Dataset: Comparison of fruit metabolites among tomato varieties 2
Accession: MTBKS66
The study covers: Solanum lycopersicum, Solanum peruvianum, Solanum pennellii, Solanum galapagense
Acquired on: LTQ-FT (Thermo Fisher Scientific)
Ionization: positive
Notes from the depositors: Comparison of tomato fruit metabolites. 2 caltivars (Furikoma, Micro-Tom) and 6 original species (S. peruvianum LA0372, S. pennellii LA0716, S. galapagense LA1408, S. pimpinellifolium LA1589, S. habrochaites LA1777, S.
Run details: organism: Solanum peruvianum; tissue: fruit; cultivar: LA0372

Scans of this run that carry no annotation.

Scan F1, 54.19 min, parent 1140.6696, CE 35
1011.523	4
1054.602	3
1081.675	33
1082.561	100
1112.561	3
1121.798	12
1122.604	43

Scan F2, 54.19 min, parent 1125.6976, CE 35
996.632	6
1039.586	4
1066.762	26
1067.658	100
1068.723	4
1097.645	3
1106.587	3
1107.639	28

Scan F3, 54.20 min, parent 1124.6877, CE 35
994.580	3
995.537	7
1038.539	4
1065.757	39
1066.642	100
1096.581	4
1105.796	9
1106.648	25

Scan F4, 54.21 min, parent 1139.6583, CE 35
1010.474	4
1053.522	3
1081.531	100
1082.663	3
1121.594	37

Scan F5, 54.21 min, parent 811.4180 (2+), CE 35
666.531	11
680.223	35
680.955	12
723.055	12
728.538	4
736.937	100
788.531	20
794.110	5
1065.453	4
1066.455	6
1164.550	6
1165.536	15
1166.600	4
1222.459	6

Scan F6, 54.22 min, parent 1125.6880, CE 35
995.490	4
996.563	7
1039.655	4
1066.515	48
1067.584	100
1097.674	4
1106.766	10
1107.637	25

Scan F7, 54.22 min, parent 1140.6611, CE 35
1011.593	5
1081.569	46
1082.543	100
1121.557	14
1122.567	41

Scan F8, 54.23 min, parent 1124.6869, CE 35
995.558	8
1038.694	4
1065.697	22
1066.604	100
1067.671	3
1096.633	4
1106.524	30

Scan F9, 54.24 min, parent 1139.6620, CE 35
1010.583	4
1081.572	100
1121.581	38

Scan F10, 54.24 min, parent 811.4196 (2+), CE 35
666.220	11
667.012	4
680.213	45
680.955	17
722.995	14
728.129	4
736.337	14
736.972	100
737.973	5
788.528	22
793.544	4
794.315	7
802.136	4
995.344	4
1065.426	4
1066.487	7
1164.494	7
1165.486	19
1166.479	7
1221.960	4
1222.620	5

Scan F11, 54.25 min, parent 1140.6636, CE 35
1010.522	4
1011.566	4
1054.598	3
1081.580	95
1082.563	100
1121.611	35
1122.604	40

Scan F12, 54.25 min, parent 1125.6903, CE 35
995.464	11
996.572	7
1038.800	4
1039.679	4
1065.816	13
1066.595	100
1067.580	98
1096.616	4
1097.732	4
1106.632	27
1107.633	25

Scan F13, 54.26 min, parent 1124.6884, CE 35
995.629	8
1038.562	3
1065.777	33
1066.623	100
1067.632	5
1096.727	4
1105.754	5
1106.612	25

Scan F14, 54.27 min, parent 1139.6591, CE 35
1010.545	5
1081.551	100
1082.516	3
1111.479	3
1121.555	39

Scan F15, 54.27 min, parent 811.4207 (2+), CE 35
666.216	12
680.205	37
680.982	14
722.955	11
736.948	100
737.878	4
788.520	20
793.275	4
793.876	5
995.566	4
1065.497	4
1066.448	7
1164.624	9
1165.582	14
1166.476	5
1222.579	8

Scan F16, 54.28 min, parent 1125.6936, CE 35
995.624	6
996.609	6
1038.744	3
1066.565	78
1067.615	100
1097.682	4
1106.606	16
1107.651	27

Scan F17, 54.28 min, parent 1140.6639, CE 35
1010.601	5
1081.588	100
1082.565	86
1121.556	36
1122.563	34

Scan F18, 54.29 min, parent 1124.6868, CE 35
995.668	7
1038.652	4
1065.549	31
1066.608	100
1096.622	4
1105.623	7
1106.645	23

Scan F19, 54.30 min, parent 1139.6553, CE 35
1010.537	4
1053.541	3
1081.557	100
1082.587	4
1121.564	35

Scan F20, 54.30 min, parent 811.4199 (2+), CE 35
666.425	19
680.395	68
681.527	4
722.877	16
727.841	5
728.541	5
736.752	100
737.482	40
788.335	17
789.105	15
793.591	11
794.437	4
802.005	3
994.306	3
995.313	4
1065.401	4
1066.467	8
1164.528	10
1165.552	24
1166.489	7
1221.528	3
1222.565	10

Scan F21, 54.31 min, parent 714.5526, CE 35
238.986	14
283.212	9
411.251	10
419.142	11
422.442	11
501.516	11
512.070	26
534.585	20
535.560	14
543.606	11
548.743	31
549.369	19
554.116	42
568.509	34
576.516	11
597.087	9
657.519	21
668.573	22
672.799	11
696.309	100
698.479	15
699.420	10

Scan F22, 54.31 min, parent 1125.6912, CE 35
995.544	4
996.601	8
1039.620	4
1065.813	5
1066.598	37
1067.611	100
1068.491	3
1097.754	3
1106.780	10
1107.639	24

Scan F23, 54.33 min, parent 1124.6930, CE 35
995.549	7
1038.592	5
1065.667	11
1066.575	100
1067.645	4
1096.572	4
1106.542	27

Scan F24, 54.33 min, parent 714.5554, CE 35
379.295	7
392.966	19
498.421	5
501.372	6
502.130	6
511.808	20
516.630	6
534.658	28
545.386	7
548.735	22
554.085	12
567.947	7
568.846	18
579.411	8
598.438	8
663.184	14
668.585	15
684.637	9
696.276	100
696.912	13
705.562	19
706.295	7

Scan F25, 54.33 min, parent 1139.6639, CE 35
1010.507	4
1053.507	3
1081.536	100
1082.615	4
1121.565	39

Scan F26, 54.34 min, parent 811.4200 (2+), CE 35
665.751	3
666.504	16
680.221	50
680.993	14
722.769	13
723.498	4
727.748	3
728.426	4
736.762	100
737.432	28
788.522	24
793.639	12
802.066	5
995.414	3
1065.478	5
1066.475	10
1164.486	8
1165.500	19
1166.483	7
1221.711	4
1222.512	8

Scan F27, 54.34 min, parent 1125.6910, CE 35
995.612	6
996.583	4
1038.594	3
1066.566	100
1067.610	60
1096.609	3
1106.599	22
1107.618	17

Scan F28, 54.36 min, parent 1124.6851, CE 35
995.591	7
1038.592	5
1066.048	32
1066.654	100
1067.603	4
1096.737	5
1106.607	32

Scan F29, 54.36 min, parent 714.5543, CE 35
377.880	5
408.402	6
434.214	3
498.656	8
508.210	3
511.511	10
512.141	8
516.667	9
534.278	28
548.511	5
549.617	8
552.488	6
571.551	4
647.541	3
657.917	4
668.712	3
691.591	5
695.641	17
696.393	100
697.402	13
698.504	6
705.265	6

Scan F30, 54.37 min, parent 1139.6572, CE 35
1010.664	4
1081.568	100
1082.518	3
1121.531	40
